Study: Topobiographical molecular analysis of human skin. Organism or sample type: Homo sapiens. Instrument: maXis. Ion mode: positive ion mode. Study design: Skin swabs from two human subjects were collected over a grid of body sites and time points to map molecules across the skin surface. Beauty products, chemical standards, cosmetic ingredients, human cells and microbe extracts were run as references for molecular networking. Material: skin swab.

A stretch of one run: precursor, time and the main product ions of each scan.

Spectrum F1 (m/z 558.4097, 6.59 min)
|M/Z|relative abundance|
|---:|---:|
|105.0392|24|
|133.0838|45|
|221.1338|33|
|265.1627|28|
|458.7872|34|
|549.8871|100|
|550.3820|27|
|551.3809|34|
|552.8631|34|
|556.4396|77|

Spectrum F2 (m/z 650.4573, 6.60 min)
|M/Z|relative abundance|
|---:|---:|
|133.0831|5|
|284.2661|7|
|305.1683|7|
|337.1020|10|
|339.1208|6|
|377.1654|6|
|646.4957|6|
|647.5013|8|
|648.5235|6|
|650.4539|100|

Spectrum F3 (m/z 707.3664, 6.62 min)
|M/Z|relative abundance|
|---:|---:|
|265.0950|5|
|365.1335|14|
|366.1382|8|
|587.4139|22|
|588.4142|16|
|627.4606|8|
|628.4686|8|
|703.5358|7|
|704.5446|8|
|707.3599|100|

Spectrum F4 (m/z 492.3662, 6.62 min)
|M/Z|relative abundance|
|---:|---:|
|133.0847|17|
|301.2707|13|
|392.7444|16|
|393.2429|13|
|483.8523|46|
|484.3496|36|
|484.8452|12|
|486.3231|27|
|486.8276|18|
|492.3621|100|

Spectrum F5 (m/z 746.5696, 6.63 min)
|M/Z|relative abundance|
|---:|---:|
|233.0695|5|
|283.2606|5|
|474.2906|4|
|631.4405|6|
|649.4482|83|
|650.4518|22|
|651.4517|6|
|729.5278|17|
|730.5394|5|
|746.5615|100|

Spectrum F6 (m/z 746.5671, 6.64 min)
|M/Z|relative abundance|
|---:|---:|
|133.0851|15|
|265.1663|9|
|274.9149|6|
|397.2452|7|
|631.4398|8|
|649.4453|62|
|650.4513|41|
|651.4633|10|
|729.5399|16|
|746.5594|100|

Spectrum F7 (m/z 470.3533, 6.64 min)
|M/Z|relative abundance|
|---:|---:|
|133.0852|24|
|177.1100|17|
|213.2225|8|
|257.2468|16|
|283.1733|38|
|301.2693|9|
|451.3615|100|
|452.3644|31|
|453.3622|7|
|468.3870|15|

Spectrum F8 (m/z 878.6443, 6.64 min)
|M/Z|relative abundance|
|---:|---:|
|133.0816|5|
|183.2069|4|
|215.1429|4|
|564.1748|4|
|617.3807|5|
|781.5208|20|
|782.5337|5|
|783.5250|4|
|861.6183|11|
|878.6390|100|

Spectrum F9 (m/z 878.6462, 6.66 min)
|M/Z|relative abundance|
|---:|---:|
|179.1128|4|
|277.0884|4|
|413.1852|5|
|687.4301|4|
|781.5259|22|
|782.5286|15|
|783.5364|4|
|861.6078|14|
|870.4590|5|
|878.6409|100|

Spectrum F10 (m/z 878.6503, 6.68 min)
|M/Z|relative abundance|
|---:|---:|
|177.1069|9|
|267.1775|8|
|283.2657|9|
|399.3077|16|
|543.3594|13|
|781.5277|13|
|782.5347|11|
|861.6019|9|
|876.6107|10|
|878.6380|100|

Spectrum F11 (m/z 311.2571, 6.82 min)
|M/Z|relative abundance|
|---:|---:|
|94.0715|37|
|116.9083|39|
|125.0952|36|
|128.1174|44|
|139.0742|37|
|149.0207|39|
|226.0801|41|
|255.1488|39|
|295.2000|37|
|309.1266|100|

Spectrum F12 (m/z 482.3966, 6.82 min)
|M/Z|relative abundance|
|---:|---:|
|133.0850|16|
|177.1115|6|
|239.1467|13|
|283.1734|66|
|284.1778|10|
|421.3448|6|
|465.3769|100|
|466.3800|38|
|467.3793|15|
|482.4030|29|

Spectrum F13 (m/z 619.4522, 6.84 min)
|M/Z|relative abundance|
|---:|---:|
|133.0836|35|
|134.0881|34|
|222.1424|36|
|241.2370|35|
|365.1373|35|
|366.1388|49|
|415.2529|41|
|599.4835|62|
|616.4888|100|
|617.4846|45|

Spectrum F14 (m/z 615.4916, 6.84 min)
|M/Z|relative abundance|
|---:|---:|
|133.0849|36|
|177.1087|20|
|221.1357|29|
|265.1636|13|
|271.2633|16|
|415.2513|40|
|597.4554|100|
|598.4590|55|
|599.4604|27|
|615.4856|86|

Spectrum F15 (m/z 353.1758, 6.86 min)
|M/Z|relative abundance|
|---:|---:|
|101.0416|33|
|133.0862|57|
|151.0960|100|
|152.0931|38|
|249.1224|41|
|313.2936|55|
|315.2356|34|
|332.3201|36|
|334.2928|47|
|353.1727|36|

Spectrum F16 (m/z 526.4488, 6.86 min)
|M/Z|relative abundance|
|---:|---:|
|133.0857|12|
|177.1113|27|
|183.2074|18|
|221.1376|9|
|239.1518|12|
|327.2003|85|
|328.2007|18|
|399.3122|10|
|509.4041|100|
|510.4079|36|

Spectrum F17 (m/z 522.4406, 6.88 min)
|M/Z|relative abundance|
|---:|---:|
|145.1205|35|
|146.1260|14|
|177.1093|15|
|183.2070|9|
|217.1788|29|
|221.1392|8|
|273.1838|7|
|289.2400|6|
|327.1989|81|
|509.4029|100|

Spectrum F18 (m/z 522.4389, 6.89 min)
|M/Z|relative abundance|
|---:|---:|
|133.0844|30|
|145.1213|33|
|291.2271|13|
|315.2847|35|
|327.2002|100|
|390.2625|13|
|406.7484|13|
|421.3401|13|
|509.4019|95|
|515.3546|14|

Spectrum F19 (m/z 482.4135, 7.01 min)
|M/Z|relative abundance|
|---:|---:|
|111.1154|6|
|133.0851|17|
|183.2096|10|
|195.1194|7|
|271.2587|7|
|283.1740|31|
|284.1762|7|
|465.3761|100|
|466.3777|29|
|482.4067|22|

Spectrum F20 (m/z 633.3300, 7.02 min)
|M/Z|relative abundance|
|---:|---:|
|133.0847|19|
|329.2882|12|
|349.7826|11|
|513.3719|18|
|514.3898|11|
|622.9406|16|
|623.4320|13|
|630.2346|22|
|631.2334|12|
|633.3275|100|

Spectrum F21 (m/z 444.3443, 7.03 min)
|M/Z|relative abundance|
|---:|---:|
|115.0563|83|
|135.1147|87|
|149.0913|83|
|191.1823|79|
|242.2667|83|
|273.7694|83|
|301.2533|83|
|303.2304|100|
|379.1843|87|
|397.0516|96|

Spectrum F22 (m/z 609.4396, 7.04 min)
|M/Z|relative abundance|
|---:|---:|
|133.0870|20|
|221.1126|13|
|509.3920|18|
|526.4317|25|
|527.4341|18|
|528.4480|14|
|531.3835|100|
|532.3914|26|
|600.9195|23|
|609.4376|100|

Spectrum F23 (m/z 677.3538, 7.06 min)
|M/Z|relative abundance|
|---:|---:|
|283.1111|9|
|337.0971|12|
|338.1068|8|
|365.1331|15|
|366.1380|11|
|557.4000|15|
|558.4106|17|
|597.4590|8|
|675.4792|12|
|677.3519|100|

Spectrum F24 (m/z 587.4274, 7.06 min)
|M/Z|relative abundance|
|---:|---:|
|102.0680|11|
|133.0817|11|
|243.1493|10|
|379.9781|11|
|437.2278|10|
|578.9113|23|
|579.4073|11|
|581.3801|13|
|584.4845|12|
|587.4244|100|

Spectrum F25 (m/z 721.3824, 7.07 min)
|M/Z|relative abundance|
|---:|---:|
|239.0837|13|
|398.2766|8|
|432.2699|10|
|601.4292|37|
|602.4348|10|
|620.4421|8|
|621.4446|11|
|622.4553|9|
|719.4414|11|
|721.3762|100|

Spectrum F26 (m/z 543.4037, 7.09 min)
|M/Z|relative abundance|
|---:|---:|
|124.0811|17|
|349.7772|19|
|368.2152|18|
|383.7466|18|
|497.8070|18|
|534.8851|100|
|535.3789|35|
|535.8857|22|
|537.3575|27|
|540.4451|19|

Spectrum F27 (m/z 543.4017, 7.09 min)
|M/Z|relative abundance|
|---:|---:|
|133.0857|9|
|177.1095|9|
|436.7699|8|
|494.8391|11|
|527.3646|9|
|534.8821|33|
|535.3840|18|
|537.3604|14|
|537.8622|16|
|543.3946|100|

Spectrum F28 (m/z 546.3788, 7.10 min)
|M/Z|relative abundance|
|---:|---:|
|124.0766|26|
|221.1390|26|
|534.8812|52|
|535.3826|66|
|535.8769|48|
|537.3696|29|
|543.3955|82|
|543.9031|73|
|544.3951|58|
|546.3763|100|

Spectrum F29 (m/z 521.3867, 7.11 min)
|M/Z|relative abundance|
|---:|---:|
|133.0844|16|
|359.2128|7|
|472.8322|7|
|512.8696|56|
|513.3684|26|
|513.8737|25|
|514.3736|8|
|515.3502|22|
|516.3535|9|
|521.3840|100|

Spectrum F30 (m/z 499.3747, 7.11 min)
|M/Z|relative abundance|
|---:|---:|
|133.0840|14|
|395.2256|26|
|448.3318|15|
|450.8170|23|
|490.8578|54|
|491.3658|29|
|493.3378|16|
|496.3564|17|
|497.3704|14|
|499.3702|100|

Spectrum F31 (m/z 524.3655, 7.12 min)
|M/Z|relative abundance|
|---:|---:|
|133.0862|20|
|285.2707|18|
|512.8681|32|
|513.3760|35|
|515.3514|37|
|515.8438|19|
|521.3839|58|
|521.8902|42|
|522.3885|37|
|524.3665|100|

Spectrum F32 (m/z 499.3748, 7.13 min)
|M/Z|relative abundance|
|---:|---:|
|133.0829|13|
|177.1128|9|
|285.2777|9|
|327.7582|12|
|490.8560|69|
|491.3612|31|
|491.8551|24|
|493.3345|24|
|493.8369|23|
|499.3707|100|

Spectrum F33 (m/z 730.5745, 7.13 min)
|M/Z|relative abundance|
|---:|---:|
|115.1116|12|
|173.1536|19|
|231.1905|25|
|234.1688|11|
|289.2321|8|
|642.9987|7|
|713.5369|13|
|714.5409|7|
|728.5836|7|
|730.5659|100|

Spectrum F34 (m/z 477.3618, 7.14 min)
|M/Z|relative abundance|
|---:|---:|
|362.2193|16|
|370.7355|13|
|373.2154|12|
|373.7121|12|
|468.8453|100|
|469.3475|65|
|469.8470|17|
|471.3166|35|
|471.8225|43|
|477.3586|34|

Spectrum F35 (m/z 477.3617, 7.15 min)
|M/Z|relative abundance|
|---:|---:|
|133.0851|7|
|177.1138|8|
|362.2249|6|
|461.3222|6|
|468.8442|100|
|469.3463|34|
|469.8459|20|
|471.3234|31|
|471.8264|9|
|477.3571|65|

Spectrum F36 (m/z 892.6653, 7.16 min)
|M/Z|relative abundance|
|---:|---:|
|97.0979|6|
|133.0845|12|
|171.1440|7|
|221.1362|12|
|326.2951|7|
|336.1221|6|
|365.1317|6|
|429.2083|6|
|875.6219|8|
|892.6588|100|

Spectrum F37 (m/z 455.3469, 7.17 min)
|M/Z|relative abundance|
|---:|---:|
|133.0839|22|
|276.1618|18|
|348.7293|15|
|349.2200|14|
|446.8305|100|
|447.3310|99|
|449.3102|48|
|449.8048|38|
|450.3081|17|
|455.3441|50|

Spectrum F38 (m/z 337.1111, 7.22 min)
|M/Z|relative abundance|
|---:|---:|
|90.3450|57|
|335.1965|100|

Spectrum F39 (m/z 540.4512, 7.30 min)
|M/Z|relative abundance|
|---:|---:|
|133.0850|14|
|221.1336|11|
|285.2766|16|
|327.2034|35|
|329.2023|7|
|329.2987|7|
|523.4194|100|
|524.4244|29|
|525.4249|11|
|540.4451|37|

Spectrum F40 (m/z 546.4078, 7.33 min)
|M/Z|relative abundance|
|---:|---:|
|123.0822|12|
|146.1082|13|
|232.9050|12|
|239.2250|16|
|283.2622|20|
|321.0942|12|
|329.0339|12|
|331.2013|13|
|368.1735|12|
|546.4030|100|

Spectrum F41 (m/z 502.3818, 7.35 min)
|M/Z|relative abundance|
|---:|---:|
|115.1096|11|
|138.9149|12|
|141.9969|12|
|255.0728|10|
|283.8209|10|
|350.2089|11|
|435.1808|12|
|460.4344|13|
|499.3726|11|
|502.3749|100|

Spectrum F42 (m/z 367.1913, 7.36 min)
|M/Z|relative abundance|
|---:|---:|
|133.0846|6|
|142.9431|10|
|175.1308|5|
|207.1354|5|
|279.0846|5|
|365.1352|100|
|367.1864|15|

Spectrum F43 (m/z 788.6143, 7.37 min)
|M/Z|relative abundance|
|---:|---:|
|115.1087|6|
|173.1497|18|
|175.1322|8|
|193.1472|6|
|231.1942|16|
|289.2328|12|
|471.6577|7|
|559.3875|7|
|771.5858|13|
|788.6091|100|

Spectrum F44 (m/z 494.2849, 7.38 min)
|M/Z|relative abundance|
|---:|---:|
|109.1022|9|
|208.1982|7|
|239.1419|6|
|283.2622|9|
|407.1014|7|
|413.3222|100|
|414.0345|7|
|414.3263|52|
|455.3502|6|
|479.3865|12|

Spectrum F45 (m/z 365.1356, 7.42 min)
|M/Z|relative abundance|
|---:|---:|
|103.0741|6|
|121.1005|5|
|133.0871|8|
|151.0946|5|
|152.0985|5|
|179.0941|5|
|339.1613|5|
|347.3146|8|
|363.3026|4|
|365.1350|100|

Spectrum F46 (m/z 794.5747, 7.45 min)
|M/Z|relative abundance|
|---:|---:|
|101.0954|4|
|173.1470|4|
|178.1162|4|
|390.7533|4|
|413.9935|4|
|559.2980|4|
|790.6174|9|
|791.6255|5|
|792.5905|4|
|794.5672|100|

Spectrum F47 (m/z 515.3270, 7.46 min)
|M/Z|relative abundance|
|---:|---:|
|133.0825|23|
|177.0894|12|
|219.1214|8|
|239.1467|17|
|250.1400|8|
|285.2736|11|
|435.3679|100|
|436.3734|32|
|513.3722|10|
|513.4057|11|

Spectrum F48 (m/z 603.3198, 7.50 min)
|M/Z|relative abundance|
|---:|---:|
|265.1340|9|
|287.1598|14|
|319.9798|8|
|342.7775|8|
|365.1332|9|
|483.3529|9|
|484.3708|9|
|520.1895|7|
|524.4547|8|
|603.3130|100|

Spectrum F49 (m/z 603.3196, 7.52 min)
|M/Z|relative abundance|
|---:|---:|
|239.0864|10|
|270.8261|7|
|382.9250|8|
|483.3598|14|
|499.3517|10|
|523.3585|9|
|523.4188|11|
|524.4530|13|
|525.4526|11|
|603.3137|100|

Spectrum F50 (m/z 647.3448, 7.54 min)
|M/Z|relative abundance|
|---:|---:|
|142.9353|7|
|239.0855|7|
|265.0959|6|
|337.1034|7|
|483.3725|5|
|527.3908|21|
|528.3973|9|
|544.3938|5|
|567.4393|5|
|647.3396|100|

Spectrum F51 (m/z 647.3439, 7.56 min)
|M/Z|relative abundance|
|---:|---:|
|117.0888|4|
|239.0882|4|
|252.1721|4|
|337.1024|6|
|527.3895|16|
|528.3887|9|
|567.4392|12|
|568.4503|5|
|609.4315|5|
|647.3371|100|

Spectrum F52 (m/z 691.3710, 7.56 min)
|M/Z|relative abundance|
|---:|---:|
|188.0991|5|
|237.0708|7|
|265.0982|8|
|309.1328|11|
|571.4175|28|
|572.4258|11|
|573.4256|12|
|589.4131|6|
|689.4850|6|
|691.3662|100|

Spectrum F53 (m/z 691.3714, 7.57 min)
|M/Z|relative abundance|
|---:|---:|
|133.0826|4|
|177.1081|4|
|239.0845|7|
|528.3880|3|
|571.4148|20|
|572.4214|12|
|611.4648|6|
|681.4670|4|
|689.4795|7|
|691.3661|100|

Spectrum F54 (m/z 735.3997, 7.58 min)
|M/Z|relative abundance|
|---:|---:|
|233.1749|7|
|239.0857|7|
|283.1025|8|
|309.1195|6|
|479.3267|7|
|615.4382|28|
|616.4472|28|
|634.4509|8|
|635.4579|7|
|735.3935|100|

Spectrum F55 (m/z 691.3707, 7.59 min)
|M/Z|relative abundance|
|---:|---:|
|265.1609|5|
|365.1390|4|
|374.3831|4|
|571.4124|13|
|572.4191|6|
|590.4338|7|
|591.4271|4|
|611.4649|8|
|612.4775|6|
|691.3668|100|

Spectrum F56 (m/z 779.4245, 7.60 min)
|M/Z|relative abundance|
|---:|---:|
|309.1249|7|
|659.4698|29|
|660.4619|16|
|677.4842|17|
|678.4834|14|
|679.4844|18|
|680.4766|9|
|691.3453|7|
|776.5963|7|
|779.4207|100|

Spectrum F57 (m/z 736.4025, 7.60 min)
|M/Z|relative abundance|
|---:|---:|
|239.0831|14|
|265.1007|21|
|309.1292|16|
|371.1624|13|
|615.4409|47|
|616.4463|20|
|617.4485|16|
|655.4937|14|
|656.4979|14|
|736.3923|100|

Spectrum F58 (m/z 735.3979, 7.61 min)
|M/Z|relative abundance|
|---:|---:|
|175.1324|4|
|199.1278|4|
|615.4442|14|
|616.4419|7|
|617.4486|4|
|634.4572|4|
|655.4942|8|
|656.4979|3|
|731.3979|4|
|735.3925|100|

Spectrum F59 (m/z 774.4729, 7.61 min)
|M/Z|relative abundance|
|---:|---:|
|95.0458|5|
|233.0672|8|
|404.2620|5|
|658.4003|5|
|659.4753|15|
|672.5176|5|
|673.5292|13|
|677.4775|100|
|678.4818|41|
|679.4866|7|

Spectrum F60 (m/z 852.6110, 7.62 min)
|M/Z|relative abundance|
|---:|---:|
|314.2019|3|
|505.3189|3|
|523.9519|3|
|755.9634|3|
|760.5701|9|
|831.6362|5|
|848.6542|7|
|849.6656|6|
|850.6754|3|
|852.6058|100|

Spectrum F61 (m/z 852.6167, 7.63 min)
|M/Z|relative abundance|
|---:|---:|
|173.1551|4|
|365.1467|2|
|387.2794|2|
|675.4415|3|
|737.4951|3|
|760.5787|8|
|848.6528|8|
|849.6573|5|
|850.6885|2|
|852.6105|100|

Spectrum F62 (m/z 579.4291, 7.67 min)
|M/Z|relative abundance|
|---:|---:|
|102.0643|8|
|133.0849|16|
|144.0749|8|
|385.8097|7|
|441.2281|12|
|485.3568|7|
|570.9195|10|
|571.4086|13|
|573.4001|7|
|579.4252|100|

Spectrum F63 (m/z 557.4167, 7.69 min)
|M/Z|relative abundance|
|---:|---:|
|133.0844|15|
|177.1122|15|
|223.0610|23|
|285.0156|14|
|371.0974|22|
|548.8984|28|
|549.8980|26|
|551.3789|20|
|554.4189|14|
|557.4130|100|

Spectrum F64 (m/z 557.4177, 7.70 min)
|M/Z|relative abundance|
|---:|---:|
|133.0856|12|
|221.1340|12|
|372.0987|9|
|373.0978|12|
|494.1701|9|
|548.8983|48|
|549.4004|21|
|551.3881|32|
|554.4175|10|
|557.4136|100|

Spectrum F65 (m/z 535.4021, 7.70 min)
|M/Z|relative abundance|
|---:|---:|
|133.0846|23|
|141.1122|12|
|146.0914|19|
|177.1079|16|
|526.8864|40|
|527.3803|30|
|527.8885|20|
|529.3657|18|
|529.8641|13|
|535.3995|100|

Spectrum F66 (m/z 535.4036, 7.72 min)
|M/Z|relative abundance|
|---:|---:|
|121.1050|7|
|135.0823|8|
|169.1921|7|
|230.1521|7|
|526.8858|31|
|527.3923|34|
|529.3616|10|
|529.8704|9|
|533.3418|9|
|535.3991|100|

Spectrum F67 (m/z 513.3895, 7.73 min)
|M/Z|relative abundance|
|---:|---:|
|133.0862|22|
|177.1111|12|
|504.8730|77|
|505.3716|51|
|505.8733|29|
|507.3552|36|
|507.8446|13|
|508.3492|15|
|510.3948|13|
|513.3891|100|

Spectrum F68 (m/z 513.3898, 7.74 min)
|M/Z|relative abundance|
|---:|---:|
|133.0841|15|
|274.1762|12|
|384.2334|12|
|392.7405|14|
|395.2216|13|
|504.8697|70|
|505.3719|63|
|505.8708|21|
|507.3485|33|
|513.3848|100|

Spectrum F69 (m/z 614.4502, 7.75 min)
|M/Z|relative abundance|
|---:|---:|
|107.9664|5|
|124.0787|5|
|133.0838|10|
|144.0769|6|
|177.1124|7|
|565.5826|5|
|605.9295|10|
|606.4382|6|
|612.4687|17|
|614.4462|100|

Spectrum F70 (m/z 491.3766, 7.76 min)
|M/Z|relative abundance|
|---:|---:|
|177.1115|9|
|313.3155|10|
|322.2405|12|
|362.2223|37|
|370.7308|22|
|482.8584|100|
|483.3599|70|
|483.8674|36|
|485.3419|32|
|485.8378|21|

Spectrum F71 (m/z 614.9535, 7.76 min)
|M/Z|relative abundance|
|---:|---:|
|97.1212|18|
|133.0820|17|
|221.1417|26|
|349.1821|16|
|421.2212|16|
|605.9333|42|
|606.9567|17|
|608.3976|16|
|612.4674|43|
|614.9488|100|

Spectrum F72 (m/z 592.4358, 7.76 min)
|M/Z|relative abundance|
|---:|---:|
|97.0997|7|
|111.0440|8|
|124.0787|7|
|133.0848|18|
|567.6932|7|
|583.9156|25|
|584.4222|17|
|586.3939|8|
|590.3931|8|
|592.4343|100|

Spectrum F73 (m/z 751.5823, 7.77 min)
|M/Z|relative abundance|
|---:|---:|
|115.1087|62|
|117.0913|100|
|173.1497|50|
|175.1304|66|
|231.1960|98|
|233.1702|72|
|291.2097|64|
|356.7758|38|
|365.1338|45|
|746.0468|40|

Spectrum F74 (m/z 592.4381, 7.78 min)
|M/Z|relative abundance|
|---:|---:|
|111.1154|9|
|117.0889|10|
|124.0788|8|
|133.0855|23|
|530.6357|8|
|583.9149|23|
|584.4133|17|
|585.3899|8|
|586.4043|8|
|592.4338|100|

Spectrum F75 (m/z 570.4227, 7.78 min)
|M/Z|relative abundance|
|---:|---:|
|133.0838|14|
|298.1656|6|
|423.3420|7|
|561.9097|8|
|562.4089|28|
|562.9123|15|
|564.8819|12|
|568.4438|21|
|568.7933|6|
|570.4196|100|

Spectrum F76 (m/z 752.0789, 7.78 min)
|M/Z|relative abundance|
|---:|---:|
|115.1125|10|
|117.0883|11|
|125.1374|6|
|173.1533|26|
|231.1939|8|
|270.7019|7|
|365.1292|7|
|483.3615|7|
|592.8455|6|
|752.0749|100|

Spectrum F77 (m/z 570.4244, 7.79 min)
|M/Z|relative abundance|
|---:|---:|
|133.0836|15|
|199.1214|5|
|305.1549|5|
|553.9089|5|
|561.9044|18|
|562.4062|18|
|562.9135|8|
|564.8848|4|
|568.4396|9|
|570.4220|100|

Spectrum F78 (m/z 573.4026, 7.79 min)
|M/Z|relative abundance|
|---:|---:|
|337.1073|8|
|561.9048|36|
|562.4136|35|
|562.9095|10|
|564.3832|14|
|564.8837|9|
|570.4223|58|
|570.9225|100|
|571.4247|42|
|573.3991|57|

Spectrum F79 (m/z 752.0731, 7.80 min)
|M/Z|relative abundance|
|---:|---:|
|115.1098|18|
|117.0908|15|
|145.1270|6|
|173.1537|31|
|231.1923|15|
|233.1738|12|
|269.7152|7|
|289.2425|6|
|743.0614|8|
|752.0750|100|

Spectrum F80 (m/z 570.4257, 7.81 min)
|M/Z|relative abundance|
|---:|---:|
|116.0800|12|
|133.0863|18|
|177.1135|11|
|357.2648|11|
|561.9058|23|
|562.4027|25|
|562.9170|27|
|565.3754|20|
|568.4388|21|
|570.4177|100|

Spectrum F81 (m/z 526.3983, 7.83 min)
|M/Z|relative abundance|
|---:|---:|
|109.0992|6|
|384.2377|6|
|517.8796|59|
|518.3828|29|
|518.8851|20|
|520.3558|15|
|520.8655|12|
|523.3591|8|
|524.4092|11|
|526.3928|100|

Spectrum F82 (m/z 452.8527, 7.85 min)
|M/Z|relative abundance|
|---:|---:|
|115.1106|44|
|117.0891|33|
|173.1531|100|
|174.1558|32|
|175.1319|27|
|214.1503|37|
|231.1914|29|
|243.1713|35|
|347.2780|19|
|452.8469|50|

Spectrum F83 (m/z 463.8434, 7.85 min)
|M/Z|relative abundance|
|---:|---:|
|173.1521|17|
|185.1323|15|
|243.1690|14|
|383.3129|100|
|384.3125|34|
|424.3326|16|
|453.3533|14|
|453.8498|14|
|455.3280|57|
|455.8265|60|

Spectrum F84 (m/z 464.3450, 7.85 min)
|M/Z|relative abundance|
|---:|---:|
|115.1096|41|
|173.1537|25|
|214.1552|20|
|243.1741|21|
|383.3109|100|
|384.3129|47|
|453.3514|20|
|455.3261|70|
|455.8230|32|
|456.3244|31|

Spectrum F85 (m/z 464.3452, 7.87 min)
|M/Z|relative abundance|
|---:|---:|
|115.1113|28|
|173.1507|40|
|243.1736|50|
|301.2133|21|
|383.3110|100|
|384.3164|32|
|452.8484|29|
|455.3269|72|
|455.8276|59|
|456.3363|24|

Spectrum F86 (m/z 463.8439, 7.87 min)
|M/Z|relative abundance|
|---:|---:|
|173.1528|57|
|243.1765|30|
|383.3125|90|
|384.3127|26|
|452.8467|30|
|453.3503|29|
|453.8492|24|
|455.3260|100|
|455.8308|43|
|463.8391|74|

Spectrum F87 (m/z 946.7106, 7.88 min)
|M/Z|relative abundance|
|---:|---:|
|109.1022|3|
|117.0932|4|
|133.0817|3|
|166.1198|4|
|221.1331|4|
|339.3212|4|
|485.2566|4|
|929.6738|5|
|930.6686|4|
|946.7054|100|

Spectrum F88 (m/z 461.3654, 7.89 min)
|M/Z|relative abundance|
|---:|---:|
|117.0889|34|
|173.1521|62|
|214.1532|33|
|361.3316|63|
|362.3324|33|
|383.3128|60|
|452.8503|83|
|453.3464|70|
|455.3283|100|
|455.8282|41|

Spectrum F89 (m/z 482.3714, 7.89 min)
|M/Z|relative abundance|
|---:|---:|
|133.0832|19|
|195.1241|15|
|276.1541|19|
|340.2152|16|
|383.3121|15|
|473.8546|100|
|474.3515|45|
|476.3347|51|
|476.8325|30|
|482.3731|49|

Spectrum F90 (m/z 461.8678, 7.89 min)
|M/Z|relative abundance|
|---:|---:|
|115.1105|61|
|173.1534|80|
|214.1536|29|
|272.1990|35|
|329.1842|33|
|383.3105|45|
|452.8496|81|
|453.3481|36|
|455.3270|100|
|455.8264|39|

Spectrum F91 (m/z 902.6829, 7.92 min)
|M/Z|relative abundance|
|---:|---:|
|115.1109|7|
|173.1525|31|
|175.1293|6|
|231.1936|31|
|289.2367|10|
|347.2758|7|
|885.6523|5|
|887.6587|17|
|888.6722|5|
|902.6789|100|

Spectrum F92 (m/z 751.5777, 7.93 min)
|M/Z|relative abundance|
|---:|---:|
|115.1114|6|
|117.0904|9|
|173.1508|25|
|175.1281|10|
|233.1738|7|
|293.2188|5|
|337.1032|5|
|365.1367|9|
|743.0565|7|
|751.5715|100|

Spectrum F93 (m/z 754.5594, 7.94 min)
|M/Z|relative abundance|
|---:|---:|
|115.1105|8|
|117.0893|10|
|173.1511|12|
|231.1955|7|
|269.7158|5|
|745.5673|5|
|751.5721|80|
|752.0728|100|
|752.5728|48|
|754.5494|61|

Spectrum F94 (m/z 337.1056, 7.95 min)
|M/Z|relative abundance|
|---:|---:|
|95.0846|4|
|132.9876|3|
|151.0981|4|
|158.0135|4|
|184.8980|3|
|247.1210|4|
|278.8932|3|
|301.2770|3|
|335.1783|2|
|337.1032|100|

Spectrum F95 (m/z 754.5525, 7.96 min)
|M/Z|relative abundance|
|---:|---:|
|115.1112|9|
|117.0905|13|
|173.1514|17|
|233.1703|12|
|744.0599|7|
|745.5387|7|
|751.5709|94|
|752.0740|95|
|752.5773|64|
|754.5522|100|

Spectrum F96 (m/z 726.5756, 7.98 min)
|M/Z|relative abundance|
|---:|---:|
|133.0841|5|
|302.7039|4|
|337.1000|6|
|339.3263|5|
|365.1365|6|
|383.3482|4|
|709.5466|22|
|710.5464|7|
|711.5538|5|
|726.5704|100|

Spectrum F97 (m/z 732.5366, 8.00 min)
|M/Z|relative abundance|
|---:|---:|
|115.0752|24|
|117.0884|24|
|146.1079|12|
|173.1526|23|
|175.1332|26|
|233.1799|19|
|291.2126|19|
|728.5831|21|
|729.5734|20|
|732.5279|100|

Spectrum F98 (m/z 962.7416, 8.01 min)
|M/Z|relative abundance|
|---:|---:|
|115.1111|14|
|117.0875|9|
|215.1398|10|
|311.2903|22|
|405.3165|11|
|529.2748|14|
|922.0161|11|
|946.7373|16|
|960.7270|13|
|962.7335|100|

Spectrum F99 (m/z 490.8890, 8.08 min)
|M/Z|relative abundance|
|---:|---:|
|115.1105|32|
|173.1524|56|
|231.1948|26|
|243.1755|32|
|481.8700|100|
|482.3708|67|
|482.8730|31|
|484.3476|80|
|484.8486|52|
|490.8838|25|

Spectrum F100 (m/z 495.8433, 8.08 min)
|M/Z|relative abundance|
|---:|---:|
|115.1108|22|
|173.1523|43|
|214.1533|24|
|243.1747|32|
|484.3480|73|
|484.8477|62|
|492.8608|100|
|493.3617|78|
|493.8663|44|
|495.8401|83|
